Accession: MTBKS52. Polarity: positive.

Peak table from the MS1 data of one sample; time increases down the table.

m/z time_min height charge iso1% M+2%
662.662 16.99 4.9e1 1 52 -
648.649 16.99 4.3e1 - - -
340.166 16.99 3.5e1 - - -
698.661 16.99 3.1e1 - - -
512.523 16.99 2.9e1 - - -
193.161 16.99 2.7e1 - - -
821.540 16.99 1.9e1 - - -
507.473 16.99 1.1e1 - - -
170.098 16.99 1.1e1 - - -
637.645 17.00 3.3e1 - - -
593.404 17.00 2.9e1 - - -
548.513 17.01 4.3e1 - - -
534.504 17.01 3.7e1 - - -
685.639 17.01 1.4e1 - - -
182.190 17.01 2.7e1 - - -
509.487 17.01 1.6e1 - - -
102.092 17.01 1.4e1 - - -
573.512 17.02 2.4e1 - - -
575.402 17.02 2.3e1 - - -
365.888 17.02 1.4e1 - - -
331.208 17.02 1.3e1 - - -
616.571 17.03 5.0e1 - - -
664.672 17.03 4.8e1 1 66 -
540.555 17.03 4.5e1 - - -
666.683 17.03 3.6e1 - - -
600.546 17.03 3.3e1 - - -
624.648 17.04 4.4e1 - - -
686.662 17.04 3.9e1 - - -
645.609 17.04 2.5e1 - - -
301.149 17.04 1.6e1 - - -
538.530 17.05 4.7e1 - - -
593.584 17.05 4.5e1 - - -
581.588 17.05 4.1e1 - - -
549.506 17.05 2.8e1 - - -
304.976 17.05 2.8e1 - - -
629.578 17.05 2.7e1 - - -
585.508 17.05 2.3e1 - - -
707.722 17.05 2.2e1 - - -
637.649 17.06 3.1e1 - - -
631.598 17.06 2.4e1 - - -
558.485 17.06 1.8e1 - - -
633.439 17.06 1.6e1 - - -
355.290 17.06 1.4e1 - - -
638.651 17.07 4.9e1 - - -
661.646 17.07 3.4e1 - - -
642.603 17.07 3.3e1 - - -
589.553 17.07 3.0e1 - - -
667.694 17.07 2.1e1 - - -
587.533 17.07 1.9e1 - - -
102.089 17.07 1.6e1 - - -
124.093 17.07 1.0e1 - - -
522.506 17.07 4.9e1 - - -
649.648 17.07 3.4e1 - - -
534.497 17.07 3.1e1 - - -
570.486 17.07 2.4e1 - - -
112.090 17.07 1.4e1 - - -
397.290 17.07 1.2e1 - - -
526.540 17.08 4.6e1 - - -
588.545 17.08 4.6e1 - - -
678.691 17.08 4.5e1 - - -
554.572 17.08 4.4e1 - - -
688.664 17.08 4.1e1 - - -
579.569 17.08 4.1e1 - - -
680.484 17.08 3.5e1 - - -
575.530 17.08 2.9e1 - - -
556.584 17.08 2.8e1 - - -
427.303 17.08 2.6e1 - - -
482.467 17.08 2.5e1 - - -
492.455 17.08 2.0e1 - - -
629.570 17.08 1.7e1 - - -
726.695 17.08 1.6e1 - - -
497.492 17.08 1.2e1 - - -
536.519 17.09 5.2e1 - - -
538.543 17.09 4.9e1 - - -
510.502 17.09 3.8e1 - - -
512.519 17.09 3.6e1 - - -
680.701 17.09 3.6e1 - - -
525.527 17.09 2.6e1 - - -
701.425 17.09 2.4e1 - - -
625.529 17.09 2.0e1 - - -
521.479 17.09 2.0e1 - - -
574.535 17.10 5.1e1 - - -
1103.748 17.10 5.0e1 1 73 -
666.689 17.10 4.7e1 - - -
605.577 17.10 4.0e1 - - -
647.635 17.10 3.7e1 - - -
623.635 17.10 3.6e1 - - -
546.502 17.10 3.6e1 - - -
617.586 17.10 2.5e1 - - -
722.744 17.10 2.3e1 - - -
626.550 17.10 2.1e1 - - -
484.476 17.10 1.6e1 - - -
1347.859 17.10 1.3e1 - - -
470.472 17.10 1.2e1 - - -
651.660 17.11 4.4e1 - - -
487.368 17.11 2.5e1 - - -
471.328 17.11 2.0e1 - - -
749.527 17.11 1.7e1 - - -
719.726 17.11 1.4e1 - - -
690.691 17.12 5.0e1 - - -
565.547 17.12 4.7e1 - - -
734.768 17.12 4.1e1 - - -
579.557 17.12 3.7e1 - - -
591.566 17.12 3.6e1 - - -
859.611 17.12 3.2e1 - - -
748.539 17.12 3.2e1 - - -
651.670 17.12 2.6e1 - - -
626.674 17.12 2.3e1 - - -
541.550 17.12 2.2e1 - - -
545.474 17.12 1.8e1 - - -
527.543 17.12 1.7e1 - - -
605.591 17.12 4.4e1 - - -
551.526 17.12 3.7e1 - - -
628.579 17.12 3.5e1 - - -
569.592 17.12 3.5e1 - - -
600.557 17.12 3.4e1 - - -
684.632 17.12 2.5e1 - - -
494.466 17.12 2.0e1 - - -
522.497 17.13 3.5e1 - - -
586.532 17.13 3.0e1 - - -
659.636 17.13 2.5e1 - - -
518.455 17.13 1.7e1 - - -
103.955 17.13 1.6e1 - - -
673.886 17.13 1.6e1 - - -
383.280 17.13 1.3e1 - - -
637.539 17.13 1.3e1 - - -
687.219 17.13 9.6e0 - - -
649.645 17.14 4.7e1 - - -
609.628 17.14 3.5e1 - - -
508.482 17.14 3.5e1 - - -
670.634 17.14 3.3e1 - - -
589.547 17.14 3.0e1 - - -
716.706 17.14 2.7e1 - - -
566.888 17.14 2.3e1 - - -
186.150 17.14 2.1e1 - - -
102.091 17.14 1.9e1 - - -
631.595 17.15 3.6e1 - - -
694.709 17.15 3.4e1 - - -
589.554 17.15 3.2e1 - - -
573.516 17.15 3.1e1 - - -
686.207 17.15 3.1e1 - - -
365.888 17.15 1.2e1 - - -
497.496 17.15 1.2e1 - - -
486.505 17.15 1.1e1 - - -
561.515 17.16 2.9e1 - - -
675.669 17.16 2.8e1 - - -
698.225 17.16 2.8e1 - - -
355.285 17.16 2.7e1 - - -
326.879 17.16 2.6e1 - - -
414.271 17.16 2.3e1 - - -
700.220 17.16 1.8e1 - - -
536.514 17.17 4.3e1 - - -
684.210 17.17 4.3e1 - - -
677.688 17.17 4.2e1 - - -
577.554 17.17 3.3e1 - - -
537.905 17.17 2.2e1 - - -
217.108 17.17 2.0e1 - - -
497.485 17.17 1.7e1 - - -
170.096 17.17 1.4e1 - - -
275.171 17.17 1.3e1 - - -
758.745 17.17 1.3e1 - - -
589.404 17.17 1.2e1 - - -
714.696 17.17 2.5e1 - - -
736.767 17.17 1.8e1 - - -
669.605 17.17 1.4e1 - - -
831.571 17.17 1.2e1 - - -
572.508 17.18 3.9e1 - - -
599.531 17.18 2.9e1 - - -
515.361 17.18 2.7e1 - - -
559.501 17.18 2.6e1 - - -
689.157 17.18 2.2e1 - - -
625.538 17.18 2.0e1 - - -
821.550 17.18 1.8e1 - - -
480.451 17.18 1.4e1 - - -
909.785 17.18 1.3e1 - - -
861.610 17.18 1.3e1 - - -
473.362 17.18 1.2e1 - - -
738.696 17.18 1.1e1 - - -
574.531 17.19 4.9e1 - - -
621.616 17.19 4.4e1 - - -
637.647 17.19 3.3e1 - - -
575.414 17.19 2.9e1 - - -
523.505 17.19 2.4e1 - - -
498.501 17.19 2.4e1 - - -
724.686 17.19 1.8e1 - - -
385.288 17.19 1.4e1 - - -
644.610 17.20 5.0e1 - - -
581.587 17.20 4.3e1 - - -
700.669 17.20 3.1e1 - - -
671.622 17.20 2.8e1 - - -
720.738 17.20 2.3e1 - - -
444.333 17.20 1.7e1 - - -
623.631 17.21 4.8e1 - - -
672.644 17.21 4.1e1 - - -
619.599 17.21 3.7e1 - - -
663.660 17.21 3.5e1 - - -
656.609 17.21 3.3e1 - - -
712.666 17.21 2.4e1 - - -
681.706 17.21 1.9e1 - - -
699.203 17.21 1.6e1 - - -
